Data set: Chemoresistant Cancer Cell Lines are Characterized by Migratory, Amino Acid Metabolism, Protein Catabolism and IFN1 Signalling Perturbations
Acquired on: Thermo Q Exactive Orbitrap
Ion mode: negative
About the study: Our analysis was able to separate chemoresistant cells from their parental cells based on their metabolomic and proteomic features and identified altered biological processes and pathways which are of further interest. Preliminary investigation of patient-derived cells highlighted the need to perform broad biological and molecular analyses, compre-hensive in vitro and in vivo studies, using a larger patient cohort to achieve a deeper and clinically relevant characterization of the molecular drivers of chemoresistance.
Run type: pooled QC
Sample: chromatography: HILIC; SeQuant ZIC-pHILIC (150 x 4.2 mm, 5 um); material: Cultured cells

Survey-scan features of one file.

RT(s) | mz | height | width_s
751 | 214.8321 | 7.7e6 | 191
751 | 212.8342 | 6.6e6 | 193
755 | 145.0342 | 4.3e6 | 17
755 | 242.9485 | 1.2e7 | 14
758 | 145.0502 | 1.5e9 | 13
758 | 101.0604 | 1.3e7 | 13
758 | 333.8788 | 4.9e6 | 10
759 | 331.8810 | 4.3e6 | 12
761 | 145.0693 | 5.8e6 | 13
765 | 135.0296 | 2.1e7 | 12
768 | 310.7326 | 5.5e6 | 159
769 | 383.1215 | 9.1e6 | 12
770 | 180.0662 | 1.2e8 | 15
773 | 202.0482 | 9.7e6 | 18
773 | 151.0608 | 6.3e6 | 13
774 | 100.9853 | 4.0e6 | 16
787 | 245.0427 | 7.4e6 | 13
795 | 100.9853 | 1.1e7 | 16
796 | 664.1160 | 3.6e6 | 16
799 | 164.0384 | 5.2e6 | 15
803 | 135.0296 | 7.1e7 | 15
805 | 100.9853 | 1.5e7 | 11
807 | 315.0927 | 8.3e6 | 14
813 | 179.0557 | 1.5e7 | 19
814 | 153.0166 | 7.0e6 | 17
820 | 308.0981 | 2.3e7 | 14
820 | 330.0800 | 6.2e6 | 15
821 | 684.0821 | 6.0e6 | 15
822 | 662.1004 | 1.5e7 | 15
827 | 100.9853 | 2.5e7 | 22
829 | 256.0951 | 3.7e6 | 14
830 | 318.0952 | 3.3e7 | 14
830 | 171.0060 | 9.5e6 | 12
830 | 192.9878 | 4.8e6 | 14
830 | 424.0592 | 4.4e6 | 13
830 | 402.0771 | 4.3e6 | 13
831 | 340.0770 | 4.4e6 | 13
832 | 181.0714 | 3.6e7 | 15
832 | 165.0401 | 7.3e6 | 11
835 | 203.0533 | 5.4e6 | 15
837 | 100.9853 | 3.5e7 | 10
838 | 232.7634 | 3.6e6 | 16
844 | 100.9853 | 4.0e7 | 9
850 | 144.9751 | 2.8e7 | 45
850 | 367.8807 | 9.9e6 | 20
851 | 100.9853 | 4.0e7 | 5
852 | 206.9495 | 2.2e7 | 36
853 | 228.9313 | 7.7e7 | 34
853 | 400.8668 | 4.2e7 | 25
853 | 166.9570 | 2.7e7 | 44
853 | 347.8850 | 1.5e7 | 20
853 | 272.9212 | 1.2e7 | 34
853 | 356.9032 | 6.2e6 | 29
853 | 824.7233 | 4.8e6 | 20
854 | 334.8954 | 3.7e7 | 28
854 | 312.9136 | 1.5e7 | 28
854 | 484.8490 | 7.9e6 | 25
854 | 268.9238 | 6.9e6 | 30
854 | 378.8850 | 6.8e6 | 27
854 | 440.8860 | 4.9e6 | 28
854 | 294.9029 | 4.8e7 | 28
854 | 162.9597 | 4.5e7 | 39
854 | 506.8308 | 1.1e7 | 24
854 | 440.8592 | 1.1e7 | 26
854 | 546.8209 | 4.0e6 | 24
855 | 100.9853 | 4.1e7 | 5
855 | 122.9673 | 3.0e7 | 40
855 | 184.9676 | 2.7e7 | 41
855 | 130.0507 | 9.3e6 | 22
855 | 612.7950 | 8.3e6 | 24
855 | 140.9778 | 8.3e6 | 39
856 | 195.0506 | 4.3e6 | 13
857 | 188.9389 | 6.9e7 | 37
857 | 145.9833 | 3.8e6 | 34
858 | 127.8970 | 3.5e6 | 15
859 | 89.0242 | 1.7e7 | 22
860 | 123.9017 | 2.3e7 | 17
862 | 134.8651 | 1.0e8 | 15
862 | 132.8676 | 8.6e7 | 15
862 | 89.0242 | 1.8e7 | 6
862 | 258.0080 | 7.3e6 | 12
862 | 192.0363 | 7.2e6 | 11
863 | 136.8625 | 3.6e7 | 15
863 | 130.0619 | 1.2e7 | 13
863 | 152.0438 | 8.0e6 | 12
863 | 298.0006 | 4.5e6 | 11
864 | 119.0347 | 5.1e6 | 19
864 | 188.0561 | 1.1e7 | 13
864 | 138.8598 | 5.1e6 | 15
864 | 153.0166 | 4.7e6 | 17
864 | 112.9854 | 3.5e6 | 17
865 | 179.0558 | 2.9e7 | 20
865 | 101.0241 | 4.2e6 | 18
866 | 113.0242 | 4.8e6 | 21
867 | 141.0166 | 1.0e7 | 17
867 | 92.9277 | 5.6e6 | 5
867 | 359.1187 | 5.0e6 | 14
868 | 154.0619 | 8.0e6 | 18
868 | 201.0377 | 6.0e6 | 17
868 | 116.9722 | 3.6e6 | 41
871 | 161.0453 | 9.0e6 | 20
871 | 158.0432 | 3.7e6 | 14
873 | 118.0507 | 3.9e7 | 14
874 | 298.1138 | 1.0e7 | 13
874 | 372.0219 | 4.6e6 | 14
874 | 329.0612 | 3.7e6 | 15
875 | 306.0760 | 1.0e8 | 15
875 | 350.0398 | 7.9e6 | 15
875 | 176.0092 | 4.7e6 | 14
876 | 174.8281 | 5.6e6 | 15
877 | 328.0578 | 2.7e7 | 15
877 | 168.8359 | 1.1e7 | 15
877 | 386.0163 | 9.7e6 | 15
877 | 152.5344 | 8.1e6 | 14
878 | 170.8329 | 1.6e7 | 17
878 | 443.9747 | 4.2e6 | 15
879 | 92.9277 | 1.9e7 | 10
879 | 94.9248 | 1.4e7 | 9
879 | 364.0346 | 5.3e6 | 14
879 | 487.3047 | 3.8e6 | 25
880 | 286.8900 | 8.5e6 | 31
880 | 88.0402 | 5.5e6 | 12
882 | 352.8614 | 5.2e6 | 28
883 | 218.0336 | 6.5e6 | 33
883 | 244.0587 | 4.0e6 | 15
884 | 94.9248 | 2.0e7 | 5
890 | 92.9277 | 4.3e7 | 11
891 | 197.8076 | 4.1e6 | 7
891 | 160.8417 | 3.8e6 | 9
894 | 92.9277 | 4.7e7 | 8
898 | 215.0324 | 1.9e8 | 40
899 | 174.0404 | 2.2e8 | 11
899 | 167.0434 | 5.3e6 | 15
899 | 260.9787 | 4.7e6 | 14
900 | 145.0616 | 5.8e7 | 14
900 | 203.0202 | 1.4e7 | 13
900 | 130.0507 | 5.7e6 | 11
901 | 89.0242 | 2.3e7 | 35
901 | 225.0020 | 3.7e6 | 14
902 | 96.9695 | 5.7e7 | 67
902 | 98.9666 | 2.3e7 | 68
903 | 343.9000 | 4.2e6 | 12
904 | 146.0456 | 1.3e8 | 12
904 | 134.8651 | 2.7e7 | 27
904 | 204.0041 | 2.4e7 | 12
904 | 283.9446 | 6.5e6 | 14
904 | 208.0199 | 4.6e6 | 12
904 | 92.9277 | 4.6e7 | 6
904 | 168.0275 | 1.7e7 | 12
904 | 225.9860 | 1.5e7 | 11
904 | 131.0347 | 9.0e6 | 11
904 | 128.0351 | 6.3e6 | 13
904 | 285.9416 | 4.8e6 | 12
904 | 341.9029 | 4.6e6 | 12
904 | 197.8075 | 4.1e6 | 7
904 | 261.9626 | 3.8e6 | 12
909 | 92.9277 | 5.2e7 | 5
910 | 160.0612 | 6.4e6 | 12
915 | 228.9314 | 1.5e7 | 18
915 | 294.9029 | 7.0e6 | 15
916 | 92.9277 | 5.6e7 | 7
917 | 180.9259 | 2.8e7 | 22
917 | 246.8975 | 1.6e7 | 19
917 | 240.8815 | 1.1e7 | 21
917 | 334.8955 | 5.4e6 | 15
917 | 410.8200 | 4.5e6 | 15
917 | 344.8484 | 4.4e6 | 16
917 | 468.7784 | 3.7e6 | 15
918 | 286.8900 | 1.0e7 | 16
918 | 306.8531 | 5.9e6 | 17
918 | 352.8614 | 5.4e6 | 16
918 | 362.8146 | 4.5e6 | 17
918 | 404.8039 | 3.6e6 | 16
919 | 238.8844 | 1.7e7 | 22
919 | 182.9228 | 8.9e6 | 24
919 | 248.8944 | 5.1e6 | 19
919 | 400.8666 | 4.2e6 | 14
920 | 304.8560 | 9.7e6 | 18
921 | 132.0300 | 1.0e7 | 9
921 | 422.7699 | 5.5e6 | 16
921 | 364.8113 | 4.6e6 | 17
921 | 254.8285 | 3.8e6 | 33
922 | 94.9248 | 4.6e7 | 38
922 | 260.8444 | 7.4e6 | 36
922 | 480.7283 | 4.2e6 | 17
923 | 194.8729 | 7.1e6 | 51
924 | 250.8344 | 3.6e7 | 52
924 | 396.8424 | 4.6e6 | 38
925 | 92.9277 | 8.0e7 | 9
925 | 332.8454 | 7.0e6 | 35
925 | 336.8395 | 4.2e6 | 49
926 | 334.8426 | 8.9e6 | 48
927 | 442.6756 | 4.2e6 | 9
928 | 210.8419 | 3.6e7 | 14
928 | 270.7975 | 2.4e7 | 12
928 | 266.8034 | 2.3e7 | 12
928 | 96.9218 | 1.1e7 | 31
928 | 272.7945 | 7.9e6 | 12
928 | 386.7144 | 5.6e6 | 9
928 | 324.7618 | 5.6e6 | 9
